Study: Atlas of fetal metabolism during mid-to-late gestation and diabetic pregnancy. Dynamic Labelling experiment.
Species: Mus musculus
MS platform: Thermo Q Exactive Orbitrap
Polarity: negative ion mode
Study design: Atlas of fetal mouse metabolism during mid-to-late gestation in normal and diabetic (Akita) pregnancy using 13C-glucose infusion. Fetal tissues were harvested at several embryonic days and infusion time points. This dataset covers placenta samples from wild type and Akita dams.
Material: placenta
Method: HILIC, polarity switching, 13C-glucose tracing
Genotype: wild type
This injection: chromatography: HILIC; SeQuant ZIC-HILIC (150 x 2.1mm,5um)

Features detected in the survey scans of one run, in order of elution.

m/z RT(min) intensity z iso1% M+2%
207.076 4.27 6.5e4 - - -
104.034 4.27 3.9e4 - - -
253.118 4.27 3.8e4 - - -
176.001 4.27 3.4e4 - - -
84.044 4.27 2.6e4 - - -
82.028 4.27 2.5e4 - - -
130.078 4.27 2.3e4 - - -
266.089 4.27 2.0e4 - - -
418.182 4.27 1.8e4 - - -
176.070 4.27 1.8e4 - - -
183.065 4.27 1.5e4 - - -
118.003 4.27 1.2e4 - - -
297.046 4.27 1.0e4 - - -
172.141 4.27 9.3e3 - - -
126.986 4.33 6.5e4 - - -
226.082 4.33 5.7e4 - - -
225.054 4.33 5.1e4 - - -
366.103 4.33 4.8e4 - - -
131.083 4.33 3.4e4 - - -
283.163 4.33 3.0e4 - - -
229.047 4.33 2.9e4 - - -
219.097 4.33 2.0e4 - - -
461.158 4.33 1.1e4 - - -
223.133 4.33 8.9e3 - - -
337.043 4.39 1.3e5 1 16 -
130.081 4.39 7.6e4 - - -
113.023 4.39 6.4e4 - - -
203.066 4.39 5.0e4 - - -
130.090 4.39 4.2e4 - - -
158.081 4.39 3.8e4 - - -
301.119 4.39 3.3e4 - - -
174.016 4.39 3.0e4 - - -
208.985 4.39 2.6e4 - - -
310.973 4.39 2.6e4 - - -
312.952 4.39 2.1e4 - - -
417.179 4.39 2.0e4 - - -
206.001 4.39 1.8e4 - - -
253.038 4.39 1.5e4 - - -
243.086 4.39 1.0e4 - - -
139.075 4.39 9.8e3 - - -
136.990 4.39 9.6e3 - - -
185.021 4.44 1.5e5 - - -
205.008 4.44 9.4e4 - - -
161.044 4.44 7.4e4 - - -
204.969 4.44 5.9e4 - - -
246.980 4.44 5.3e4 - - -
288.991 4.44 4.2e4 - - -
248.057 4.44 2.6e4 - - -
159.028 4.44 2.0e4 - - -
404.166 4.44 2.0e4 - - -
256.093 4.44 1.7e4 - - -
255.109 4.44 1.6e4 - - -
270.101 4.49 6.9e4 - - -
188.035 4.49 6.9e4 - - -
103.013 4.49 5.8e4 - - -
230.057 4.49 4.7e4 - - -
180.099 4.49 4.2e4 - - -
342.122 4.49 4.0e4 - - -
137.034 4.49 4.0e4 - - -
393.083 4.49 3.6e4 - - -
308.071 4.49 2.6e4 - - -
123.005 4.49 2.5e4 - - -
104.994 4.49 2.0e4 - - -
158.044 4.49 1.3e4 - - -
142.995 4.54 1.4e5 - - -
294.992 4.54 1.3e5 - - -
224.089 4.54 1.2e5 1 11 -
319.076 4.54 1.2e5 - - -
183.026 4.54 9.5e4 - - -
286.090 4.54 9.0e4 - - -
100.039 4.54 8.3e4 - - -
180.032 4.54 5.2e4 - - -
141.015 4.54 3.8e4 - - -
293.996 4.54 3.2e4 - - -
350.108 4.54 3.0e4 - - -
148.049 4.54 2.4e4 - - -
185.006 4.54 2.2e4 - - -
148.036 4.54 2.2e4 - - -
182.987 4.54 2.1e4 - - -
551.205 4.54 2.1e4 - - -
670.339 4.54 1.7e4 - - -
139.036 4.54 1.6e4 - - -
299.258 4.54 1.4e4 - - -
336.326 4.54 1.3e4 - - -
171.040 4.54 1.3e4 - - -
150.038 4.59 1.5e5 - - -
155.045 4.59 1.2e5 - - -
322.059 4.59 9.8e4 - - -
143.034 4.59 5.9e4 - - -
225.098 4.59 4.2e4 - - -
145.049 4.59 4.1e4 - - -
492.169 4.59 3.2e4 - - -
182.056 4.59 2.9e4 - - -
351.055 4.59 2.6e4 - - -
340.130 4.59 2.3e4 - - -
425.151 4.59 1.8e4 - - -
158.117 4.65 1.6e5 - - -
157.024 4.65 1.5e5 - - -
259.129 4.65 1.4e5 - - -
116.065 4.65 8.7e4 - - -
348.090 4.65 7.0e4 - - -
470.187 4.65 6.3e4 - - -
584.301 4.65 6.0e4 - - -
293.113 4.65 5.3e4 - - -
307.104 4.65 4.9e4 - - -
281.088 4.65 4.8e4 - - -
267.088 4.65 4.6e4 - - -
220.118 4.65 3.8e4 - - -
267.061 4.65 3.7e4 - - -
173.081 4.65 3.7e4 - - -
116.064 4.65 2.9e4 - - -
199.036 4.65 2.3e4 - - -
478.159 4.65 2.3e4 - - -
467.223 4.65 2.1e4 - - -
267.054 4.65 1.9e4 - - -
215.066 4.65 1.3e4 - - -
235.181 4.65 1.2e4 - - -
406.133 4.70 1.7e5 1 19 -
187.084 4.70 1.1e5 - - -
268.070 4.70 7.9e4 - - -
498.265 4.70 7.2e4 - - -
162.956 4.70 6.1e4 - - -
242.043 4.70 5.8e4 - - -
304.103 4.70 5.7e4 - - -
966.579 4.70 4.1e4 - - -
178.053 4.70 3.9e4 - - -
173.025 4.70 3.1e4 - - -
217.015 4.70 3.0e4 - - -
182.048 4.70 2.7e4 - - -
699.326 4.70 2.5e4 - - -
165.075 4.70 2.3e4 - - -
582.247 4.70 1.9e4 - - -
155.014 4.70 1.8e4 - - -
520.247 4.70 1.8e4 - - -
816.406 4.70 1.8e4 - - -
96.983 4.70 1.7e4 - - -
155.081 4.70 1.7e4 - - -
77.968 4.70 1.5e4 - - -
241.118 4.70 1.2e4 - - -
142.065 4.75 1.1e5 - - -
384.151 4.75 1.1e5 1 18 -
615.344 4.75 9.4e4 - - -
381.187 4.75 8.5e4 - - -
159.091 4.75 6.8e4 - - -
406.197 4.75 6.7e4 - - -
849.501 4.75 6.3e4 1 31 -
732.422 4.75 5.7e4 - - -
204.079 4.75 5.5e4 - - -
141.065 4.75 5.5e4 - - -
117.067 4.75 5.1e4 - - -
302.186 4.75 5.1e4 - - -
122.974 4.75 4.9e4 - - -
235.120 4.75 4.6e4 - - -
265.056 4.75 4.0e4 - - -
192.032 4.75 3.9e4 - - -
128.070 4.75 3.9e4 - - -
116.958 4.75 3.7e4 - - -
209.065 4.75 3.2e4 - - -
414.169 4.75 3.1e4 - - -
200.103 4.75 2.7e4 - - -
316.065 4.75 2.4e4 - - -
266.089 4.75 2.4e4 - - -
174.076 4.75 2.4e4 - - -
211.108 4.75 2.3e4 - - -
437.073 4.75 2.2e4 - - -
186.055 4.75 2.1e4 - - -
241.038 4.75 2.0e4 - - -
160.948 4.75 2.0e4 - - -
933.484 4.75 1.8e4 - - -
455.083 4.75 1.6e4 - - -
178.063 4.75 1.6e4 - - -
244.118 4.75 1.6e4 - - -
159.076 4.75 1.5e4 - - -
176.091 4.75 1.4e4 - - -
242.102 4.75 1.4e4 - - -
136.990 4.75 1.2e4 - - -
880.543 4.81 1.7e5 1 39 -
763.465 4.81 1.4e5 1 32 -
160.060 4.81 1.4e5 - - -
529.307 4.81 1.3e5 1 24 -
646.386 4.81 1.2e5 1 22 -
434.210 4.81 1.1e5 1 19 -
295.150 4.81 1.0e5 - - -
198.991 4.81 8.7e4 - - -
730.368 4.81 8.2e4 1 37 -
317.132 4.81 7.9e4 - - -
847.447 4.81 7.8e4 1 41 -
134.081 4.81 7.8e4 - - -
613.289 4.81 7.7e4 1 28 -
172.956 4.81 7.5e4 - - -
86.023 4.81 7.4e4 - - -
154.946 4.81 6.9e4 - - -
81.044 4.81 6.7e4 - - -
325.113 4.81 6.0e4 - - -
443.123 4.81 5.9e4 - - -
401.114 4.81 5.8e4 - - -
125.034 4.81 5.2e4 - - -
144.044 4.81 5.0e4 - - -
156.062 4.81 4.9e4 - - -
551.289 4.81 4.8e4 - - -
997.623 4.81 4.6e4 1 44 -
419.062 4.81 4.5e4 - - -
262.053 4.81 4.2e4 - - -
964.526 4.81 4.2e4 - - -
496.211 4.81 3.7e4 - - -
192.102 4.81 3.7e4 - - -
267.034 4.81 3.6e4 - - -
668.368 4.81 3.6e4 - - -
187.060 4.81 3.5e4 - - -
189.076 4.81 3.5e4 - - -
166.060 4.81 3.5e4 - - -
200.053 4.81 2.8e4 - - -
84.008 4.81 2.7e4 - - -
162.076 4.81 2.7e4 - - -
215.091 4.81 2.6e4 - - -
181.035 4.81 2.6e4 - - -
212.058 4.81 2.4e4 - - -
188.092 4.81 2.3e4 - - -
166.059 4.81 2.3e4 - - -
785.446 4.81 2.3e4 - - -
150.022 4.81 2.3e4 - - -
211.083 4.81 2.3e4 - - -
279.098 4.81 2.1e4 - - -
143.045 4.81 2.0e4 - - -
184.060 4.81 2.0e4 - - -
158.060 4.81 1.9e4 - - -
178.992 4.81 1.9e4 - - -
220.082 4.81 1.7e4 - - -
138.055 4.81 1.6e4 - - -
96.959 4.81 1.5e4 - - -
190.071 4.81 1.4e4 - - -
185.044 4.81 1.4e4 - - -
139.000 4.81 1.2e4 - - -
172.060 4.81 1.2e4 - - -
145.060 4.86 1.6e5 - - -
253.018 4.86 1.5e5 - - -
118.049 4.86 1.1e5 - - -
216.098 4.86 1.0e5 - - -
71.012 4.86 7.9e4 - - -
157.097 4.86 4.7e4 - - -
252.022 4.86 4.3e4 - - -
127.013 4.86 4.0e4 - - -
168.040 4.86 3.7e4 - - -
201.087 4.86 3.7e4 - - -
319.150 4.86 3.3e4 - - -
184.108 4.86 3.1e4 - - -
291.120 4.86 2.8e4 - - -
283.132 4.86 2.8e4 - - -
116.077 4.86 2.5e4 - - -
134.034 4.86 2.4e4 - - -
170.094 4.86 2.4e4 - - -
172.096 4.86 2.1e4 - - -
235.008 4.86 2.0e4 - - -
221.081 4.86 2.0e4 - - -
307.165 4.86 1.6e4 - - -
207.049 4.86 1.4e4 - - -
262.144 4.86 1.4e4 - - -
141.054 4.86 1.3e4 - - -
433.192 4.91 9.5e4 1 19 -
205.082 4.91 9.0e4 - - -
108.019 4.91 8.6e4 - - -
357.124 4.91 8.6e4 - - -
152.022 4.91 8.5e4 - - -
103.039 4.91 6.4e4 - - -
114.935 4.91 5.1e4 - - -
222.035 4.91 5.0e4 - - -
284.035 4.91 4.7e4 - - -
249.046 4.91 4.4e4 - - -
290.087 4.91 4.0e4 - - -
518.192 4.91 3.5e4 - - -
635.271 4.91 3.4e4 - - -
125.096 4.91 2.9e4 - - -
134.972 4.91 2.8e4 - - -
156.065 4.91 2.8e4 - - -
170.081 4.91 2.8e4 - - -
154.061 4.91 2.5e4 - - -
294.178 4.91 2.4e4 - - -
265.077 4.91 2.2e4 - - -
869.428 4.91 1.8e4 - - -
111.055 4.91 1.8e4 - - -
99.019 4.91 1.7e4 - - -
241.071 4.91 1.5e4 - - -
295.124 4.91 1.5e4 - - -
240.045 4.96 9.4e4 - - -
343.113 4.96 6.9e4 - - -
132.029 4.96 5.8e4 - - -
246.109 4.96 3.7e4 - - -
312.091 4.96 3.3e4 - - -
752.350 4.96 3.0e4 - - -
150.017 4.96 2.6e4 - - -
376.117 4.96 2.3e4 - - -
338.108 4.96 2.1e4 - - -
307.083 4.96 1.9e4 - - -
127.971 4.96 1.9e4 - - -
202.082 4.96 1.5e4 - - -
224.082 4.96 1.3e4 - - -
457.155 5.01 2.5e4 - - -
192.086 5.01 2.3e4 - - -
175.023 5.01 1.7e4 - - -
94.976 5.01 1.2e4 - - -
131.070 5.01 1.0e4 - - -
262.028 5.07 7.4e4 - - -
327.999 5.07 3.4e4 - - -
302.054 5.07 3.3e4 - - -
213.000 5.07 2.5e4 - - -
177.039 5.07 1.6e4 - - -
297.046 5.07 1.4e4 - - -
336.032 5.07 1.0e4 - - -
94.982 5.07 1.0e4 - - -
140.977 5.12 1.4e5 - - -
110.060 5.12 1.2e5 - - -
154.946 5.12 7.8e4 - - -
216.024 5.12 7.3e4 - - -
281.996 5.12 6.1e4 - - -
176.031 5.12 5.9e4 - - -
254.033 5.12 5.5e4 - - -
237.931 5.12 4.3e4 - - -
171.959 5.12 4.0e4 - - -
92.049 5.12 3.7e4 - - -
343.895 5.12 3.6e4 - - -
184.966 5.12 3.4e4 - - -
126.055 5.12 1.8e4 - - -
122.023 5.12 1.4e4 - - -
233.092 5.12 1.3e4 - - -
334.895 5.18 1.7e5 - - -
212.022 5.18 1.4e5 - - -
400.866 5.18 1.3e5 - - -
172.957 5.18 1.0e5 - - -
206.949 5.18 7.9e4 - - -
222.097 5.18 5.9e4 - - -
131.045 5.18 5.7e4 - - -
312.913 5.18 5.2e4 - - -
185.042 5.18 4.5e4 - - -
321.989 5.18 4.2e4 - - -
268.924 5.18 3.9e4 - - -
310.877 5.18 3.3e4 - - -
350.869 5.18 3.0e4 - - -
506.830 5.18 2.8e4 - - -
166.046 5.18 2.8e4 - - -
166.047 5.18 2.5e4 - - -
387.960 5.18 2.5e4 - - -
252.065 5.18 2.4e4 - - -
290.028 5.18 2.4e4 - - -
416.840 5.18 2.3e4 - - -
321.010 5.18 2.3e4 - - -
292.166 5.18 2.1e4 - - -
193.019 5.18 1.7e4 - - -
145.982 5.18 1.6e4 - - -
361.003 5.18 1.4e4 - - -
117.927 5.18 1.4e4 - - -
426.974 5.18 1.2e4 - - -
167.512 5.18 1.2e4 - - -
97.028 5.18 1.1e4 - - -
364.955 5.18 1.1e4 - - -
146.986 5.18 9.5e3 - - -
294.903 5.23 1.6e5 - - -
377.982 5.23 7.3e4 - - -
166.017 5.23 5.8e4 - - -
226.038 5.23 5.6e4 - - -
417.974 5.23 5.0e4 - - -
204.912 5.23 4.6e4 - - -
211.038 5.23 4.2e4 - - -
264.059 5.23 3.5e4 - - -
272.018 5.23 2.3e4 - - -
241.093 5.23 2.3e4 - - -
258.992 5.23 1.9e4 - - -
225.035 5.23 1.8e4 - - -
175.060 5.23 1.8e4 - - -
138.940 5.23 1.7e4 - - -
298.984 5.23 1.6e4 - - -
96.987 5.23 1.6e4 - - -
612.795 5.23 1.5e4 - - -
254.089 5.23 1.3e4 - - -
278.088 5.23 1.2e4 - - -
270.065 5.29 1.3e5 - - -
312.010 5.29 8.5e4 - - -
277.924 5.29 6.4e4 - - -
244.905 5.29 4.0e4 - - -
174.029 5.29 3.6e4 - - -
229.047 5.29 3.5e4 - - -
483.945 5.29 3.3e4 - - -
341.145 5.29 3.1e4 - - -
203.010 5.29 2.7e4 - - -
455.096 5.29 2.5e4 - - -
127.039 5.29 2.3e4 - - -
110.035 5.29 2.2e4 - - -
523.938 5.29 2.0e4 - - -
202.119 5.29 1.1e4 - - -
355.097 5.29 9.2e3 - - -
191.106 5.29 9.1e3 - - -
265.043 5.35 6.8e4 - - -
440.859 5.35 5.4e4 - - -
255.088 5.35 4.1e4 - - -
528.052 5.35 2.7e4 - - -
806.130 5.35 2.2e4 - - -
283.068 5.35 2.1e4 - - -
589.909 5.35 2.1e4 - - -
183.040 5.35 1.9e4 - - -
305.036 5.35 1.6e4 - - -
446.096 5.35 1.4e4 - - -
